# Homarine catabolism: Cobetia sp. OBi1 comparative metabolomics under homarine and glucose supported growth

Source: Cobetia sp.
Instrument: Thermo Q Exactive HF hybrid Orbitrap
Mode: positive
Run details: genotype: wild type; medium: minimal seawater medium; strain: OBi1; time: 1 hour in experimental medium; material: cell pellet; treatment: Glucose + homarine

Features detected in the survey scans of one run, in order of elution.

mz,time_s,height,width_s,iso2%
211.108,444,1.5e4,22,-
438.379,444,1.5e4,15,-
142.869,444,1.4e4,11,-
129.066,444,1.4e4,53,-
60.058,445,5.4e4,24,-
399.109,445,2.6e4,21,-
146.082,445,2.4e4,19,-
93.022,445,1.8e4,24,-
126.053,445,1.5e4,60,-
460.269,445,1.4e4,10,-
126.066,445,1.2e4,103,-
144.081,446,2.6e4,33,-
138.066,446,2.6e4,16,-
146.060,446,2.1e4,17,-
382.130,446,2.0e4,35,-
285.200,446,1.8e4,21,-
63.081,446,1.7e4,16,-
195.088,446,1.3e4,48,-
120.066,446,1.2e4,23,-
331.115,446,1.2e4,16,-
536.165,446,9.8e3,6,-
123.742,447,3.7e4,13,-
124.460,447,3.3e4,11,-
343.296,447,2.5e4,104,-
94.045,447,2.5e4,6,-
67.042,447,1.4e4,32,-
171.138,447,1.2e4,7,-
313.176,447,9.8e3,49,-
227.079,447,8.9e3,12,-
60.045,448,9.2e4,39,-
62.073,448,6.5e4,15,-
108.069,448,1.5e4,28,-
119.093,448,1.2e4,9,-
520.355,448,1.2e4,49,-
171.092,449,7.7e4,35,-
125.107,449,6.4e4,21,-
206.101,449,3.2e4,25,-
125.110,449,3.2e4,18,-
123.998,449,1.6e4,19,-
75.094,449,1.4e4,64,-
124.172,450,1.5e4,8,-
208.116,450,8.3e4,20,-
191.090,450,5.1e4,24,-
166.050,450,1.7e4,51,-
185.165,450,1.5e4,6,-
140.144,450,1.4e4,30,-
193.095,450,1.2e4,10,-
166.098,450,1.2e4,16,-
155.054,450,1.1e4,18,-
272.258,450,1.0e4,13,-
136.076,450,1.0e4,49,-
148.097,450,9.0e3,15,-
180.102,450,9.0e3,7,-
336.326,451,1.3e4,27,-
124.228,451,1.2e4,10,-
171.186,451,8.7e3,10,-
68.050,451,8.4e3,14,-
279.159,451,8.3e3,8,-
124.460,452,2.3e4,10,-
159.092,453,2.9e4,24,-
244.118,453,1.5e4,39,-
111.081,453,1.3e4,126,-
306.060,453,1.3e4,17,-
273.089,453,1.3e4,31,-
447.347,453,1.2e4,91,-
128.107,453,1.2e4,98,-
142.080,453,1.2e4,25,-
310.045,453,9.1e3,22,-
108.057,453,8.7e3,10,-
141.114,454,3.0e4,75,-
138.043,454,1.6e4,12,-
156.991,454,1.4e4,58,-
153.054,454,1.3e4,18,-
116.985,454,1.1e4,23,-
147.080,454,1.1e4,44,-
173.047,454,1.0e4,11,-
126.055,454,8.4e3,10,-
187.037,455,4.2e4,15,-
139.988,455,1.8e4,108,-
232.095,455,1.6e4,16,-
209.019,455,1.2e4,20,-
365.915,455,9.0e3,10,-
141.051,455,8.0e3,8,-
113.000,456,4.3e4,16,-
153.060,456,3.6e4,23,-
133.072,456,2.2e4,14,-
114.987,456,1.5e4,16,-
148.039,456,9.1e3,32,-
605.744,457,2.5e4,19,-
310.890,458,1.6e4,23,-
603.746,458,1.5e4,25,-
130.065,458,9.5e3,25,-
153.041,459,1.5e4,15,-
135.030,459,1.4e4,18,-
359.104,459,1.1e4,22,-
506.794,459,9.8e3,14,-
150.091,459,8.6e3,31,-
154.134,459,8.3e3,20,-
314.146,460,6.6e4,23,-
120.081,460,1.8e4,13,-
312.888,460,1.7e4,20,-
308.892,460,8.9e3,9,-
141.983,460,8.1e3,26,-
198.113,460,8.0e3,15,-
108.045,460,7.8e3,7,-
85.077,461,7.9e4,203,-
291.070,461,7.6e4,20,-
96.056,461,6.5e4,15,-
158.027,461,4.1e4,110,-
290.086,461,4.0e4,19,-
120.056,461,3.9e4,12,-
84.056,461,2.8e4,19,-
85.051,461,2.4e4,11,-
110.035,461,2.1e4,18,-
141.034,461,2.1e4,18,-
372.152,461,2.1e4,11,-
106.066,461,2.0e4,12,-
307.044,461,1.5e4,20,-
607.742,461,1.4e4,23,-
233.112,461,1.4e4,30,-
148.112,461,1.4e4,44,-
121.051,461,1.3e4,14,-
327.141,461,1.2e4,15,-
132.056,461,1.1e4,102,-
272.143,461,9.1e3,31,-
226.053,461,9.0e3,9,-
155.118,461,9.0e3,14,-
178.058,461,8.8e3,8,-
508.792,461,8.5e3,9,-
105.069,461,8.1e3,33,-
186.185,461,8.0e3,24,-
213.124,461,7.9e3,7,-
199.038,462,4.5e4,58,-
100.040,462,1.2e4,113,-
134.097,462,1.1e4,15,-
369.135,462,1.1e4,62,-
220.170,462,1.0e4,23,-
138.137,464,7.0e4,22,-
220.118,464,6.0e4,17,-
99.056,464,4.5e4,174,-
93.138,465,6.6e4,21,-
242.223,465,2.5e4,73,-
142.123,465,1.8e4,112,-
137.130,466,1.8e4,18,-
212.075,467,2.6e4,9,-
194.068,467,2.0e4,17,-
117.102,467,1.2e4,45,-
172.110,467,8.6e3,12,-
153.066,467,8.1e3,12,-
92.131,468,1.6e4,18,-
152.071,468,1.1e4,35,-
304.187,468,8.9e3,22,-
171.186,468,7.8e3,28,-
164.136,469,8.2e3,30,-
193.095,470,8.0e3,24,-
158.081,472,1.4e4,67,-
171.049,472,9.9e3,41,-
181.997,472,9.1e3,39,-
164.092,474,1.2e4,33,-
140.986,474,8.0e3,20,-
140.082,475,9.8e3,49,-
180.982,476,1.1e4,70,-
360.181,478,8.2e3,15,-
289.176,480,1.1e4,56,-
124.898,481,5.1e4,62,-
197.040,481,4.8e4,59,-
140.126,481,2.3e4,183,-
91.042,481,1.3e4,112,-
155.118,481,8.8e3,21,-
162.076,481,7.9e3,23,-
182.165,482,8.5e4,166,-
123.041,482,4.4e4,73,-
175.108,482,3.2e4,35,-
129.139,482,1.4e4,83,-
203.053,482,1.2e4,9,-
226.211,482,8.3e3,19,-
123.056,483,5.7e4,29,-
124.087,483,5.2e4,98,-
93.045,483,1.9e4,50,-
145.097,483,1.5e4,66,-
177.033,483,9.7e3,40,-
107.090,483,9.2e3,41,-
189.135,483,8.3e3,14,-
310.045,483,8.2e3,9,-
185.128,483,7.9e3,15,-
107.046,483,7.8e3,31,-
134.081,484,1.7e4,28,-
133.063,484,1.7e4,72,-
142.869,484,1.3e4,63,-
123.081,485,1.5e4,12,-
151.012,485,1.2e4,28,-
82.049,485,8.6e3,26,-
397.974,485,8.4e3,9,-
335.986,486,8.7e3,15,-
226.180,487,1.0e4,40,-
340.268,487,9.7e3,10,-
115.076,487,9.5e3,34,-
130.967,488,1.5e4,30,-
137.107,488,9.6e3,47,-
721.507,488,9.0e3,12,-
164.971,488,8.7e3,12,-
186.953,489,1.1e4,44,-
132.965,489,1.1e4,8,-
228.233,489,9.9e3,30,-
183.169,489,9.0e3,54,-
183.149,489,8.6e3,80,-
141.051,489,8.5e3,11,-
182.190,489,8.2e3,24,-
85.040,490,9.8e3,49,-
367.983,491,3.0e4,18,-
115.042,491,2.4e4,18,-
106.075,491,1.3e4,27,-
114.128,491,1.1e4,59,-
186.197,491,1.0e4,43,-
111.743,491,8.6e3,5,-
681.484,491,7.7e3,12,-
113.048,492,8.7e4,10,-
489.184,492,4.7e4,14,-
60.058,492,4.0e4,11,-
369.981,492,3.1e4,18,-
494.074,492,2.6e4,18,-
109.101,492,1.4e4,65,-
247.084,492,1.4e4,20,-
63.064,492,1.0e4,31,-
279.159,492,9.3e3,14,-
536.166,492,9.2e3,57,-
132.121,492,8.1e3,13,-
94.040,493,4.8e4,17,-
141.139,493,3.0e4,168,-
109.082,493,8.3e3,11,-
62.982,493,8.0e3,10,-
67.042,493,7.9e3,8,-
477.163,495,2.7e4,18,-
126.128,495,1.3e4,54,-
123.081,495,1.3e4,17,-
387.162,495,1.2e4,16,-
108.057,495,1.2e4,34,-
168.069,495,8.2e3,11,-
183.010,495,8.1e3,16,-
115.050,495,8.0e3,7,-
204.087,496,9.1e4,38,-
282.049,496,6.7e4,17,-
455.181,496,6.1e4,18,-
509.161,496,5.7e4,13,-
245.090,496,4.6e4,15,-
302.146,496,4.6e4,16,-
267.155,496,2.7e4,24,-
114.055,496,2.5e4,19,-
413.125,496,1.5e4,22,-
539.131,496,1.4e4,20,-
126.054,496,1.4e4,36,-
251.223,496,1.2e4,36,-
288.253,496,1.1e4,16,-
448.026,496,1.1e4,15,-
227.005,496,1.1e4,55,-
516.056,496,1.0e4,17,-
141.983,496,1.0e4,21,-
114.105,496,9.8e3,54,-
436.342,496,8.8e3,4,-
85.051,496,8.0e3,6,-
166.059,496,7.9e3,29,-
471.889,496,7.9e3,13,-
228.196,497,7.3e4,189,-
186.076,497,3.1e4,42,-
139.018,497,2.5e4,54,-
136.971,497,1.2e4,59,-
135.067,497,1.1e4,15,-
93.045,498,2.2e4,9,-
356.218,498,1.1e4,18,-
126.092,498,1.0e4,78,-
168.066,498,8.7e3,10,-
164.067,499,5.8e4,96,-
124.076,499,1.2e4,94,-
104.107,499,1.1e4,26,-
226.180,499,1.0e4,40,-
166.065,499,1.0e4,37,-
208.181,499,8.5e3,15,-
177.055,500,5.5e4,181,-
222.097,500,5.4e4,39,-
368.067,500,3.6e4,18,-
420.122,500,3.4e4,10,-
157.061,500,3.3e4,30,-
162.113,500,2.6e4,16,-
119.084,500,2.2e4,43,-
417.123,500,1.1e4,15,-
336.326,500,1.0e4,23,-
315.301,500,9.6e3,39,-
318.300,500,9.5e3,9,-
124.112,500,9.3e3,7,-
310.045,500,9.2e3,11,-
156.138,500,9.2e3,41,-
167.107,500,9.0e3,25,-
125.130,501,5.2e4,27,-
250.051,501,2.6e4,44,-
272.133,501,2.5e4,16,-
173.092,501,1.5e4,66,-
400.128,501,1.4e4,12,-
226.108,501,1.4e4,33,-
132.077,501,1.2e4,95,-
164.092,501,1.1e4,32,-
150.113,501,1.1e4,78,-
105.068,501,7.8e3,8,-
73.085,502,3.8e4,29,-
196.064,502,2.6e4,24,-
243.207,502,1.1e4,58,-
313.176,502,1.1e4,9,-
286.213,502,9.5e3,8,-
93.045,503,1.9e4,4,-
79.125,503,1.4e4,26,-
309.101,504,4.2e4,12,-
243.154,504,2.2e4,12,-
269.136,504,1.4e4,12,-
168.123,504,9.3e3,16,-
210.110,504,8.4e3,8,-
279.159,504,8.3e3,17,-
61.040,505,9.3e4,84,-
146.092,505,1.1e4,16,-
100.051,505,1.1e4,54,-
88.096,505,1.0e4,71,-
227.008,505,8.3e3,14,-
193.010,506,7.5e4,14,-
223.096,506,5.1e4,192,-
328.085,506,3.4e4,10,-
359.104,506,3.1e4,19,-
156.045,506,3.0e4,16,-
190.013,506,2.4e4,15,-
179.024,506,2.3e4,15,-
225.146,506,1.3e4,12,-
196.081,506,1.2e4,29,-
71.050,506,1.1e4,22,-
240.157,506,1.1e4,5,-
155.557,506,1.1e4,12,-
128.071,506,1.0e4,28,-
164.136,506,1.0e4,24,-
171.138,506,9.4e3,52,-
366.142,506,9.0e3,8,-
357.099,506,8.9e3,10,-
376.117,506,8.3e3,14,-
171.186,506,8.2e3,24,-
148.039,506,7.9e3,9,-
258.118,507,7.2e4,15,-
153.054,507,7.0e4,17,-
113.033,507,6.6e4,18,-
276.128,507,5.5e4,10,-
331.083,507,4.4e4,11,-
135.030,507,4.0e4,17,-
153.090,507,3.6e4,24,-
216.107,507,2.7e4,17,-
306.104,507,2.6e4,15,-
339.346,507,2.3e4,35,-
161.096,507,1.8e4,60,-
213.108,507,1.6e4,14,-
273.131,507,1.6e4,9,-
194.998,507,1.4e4,43,-
170.065,507,1.0e4,15,-
186.060,507,9.8e3,11,-
337.983,507,9.7e3,16,-
138.028,508,8.9e4,18,-
153.041,508,4.6e4,19,-
242.123,508,3.0e4,14,-
277.199,508,2.7e4,115,-
110.035,508,2.5e4,18,-
255.120,508,2.4e4,16,-
202.100,508,1.7e4,18,-
163.075,508,1.3e4,79,-
148.097,508,1.2e4,59,-
82.066,508,1.0e4,33,-
171.049,508,9.3e3,5,-
279.019,508,8.8e3,28,-
137.046,508,8.3e3,16,-
228.143,509,2.9e4,14,-
89.035,509,2.5e4,114,-
757.017,509,2.4e4,20,-
117.114,509,1.9e4,21,-
218.063,509,1.3e4,15,-
244.191,509,1.2e4,67,-
753.023,509,1.1e4,15,-
198.113,509,1.1e4,23,-
234.185,509,1.1e4,80,-
158.154,510,3.1e4,52,-
131.043,510,1.7e4,19,-
155.118,510,8.0e3,9,-
114.987,510,7.7e3,11,-
198.097,511,2.4e4,25,-
98.985,511,1.8e4,53,-
761.011,511,1.7e4,20,-
256.166,511,1.6e4,40,-
256.264,511,1.3e4,33,-
315.301,511,1.0e4,14,-
126.128,511,1.0e4,49,-
315.158,511,9.3e3,14,-
333.169,511,9.1e3,15,-
178.058,511,8.1e3,13,-
188.054,512,2.7e4,13,-
223.977,512,2.7e4,36,-
226.128,512,9.4e3,15,-
146.081,512,9.2e3,9,-
415.212,512,8.3e3,28,-
106.075,512,8.3e3,15,-
63.064,512,7.7e3,7,-
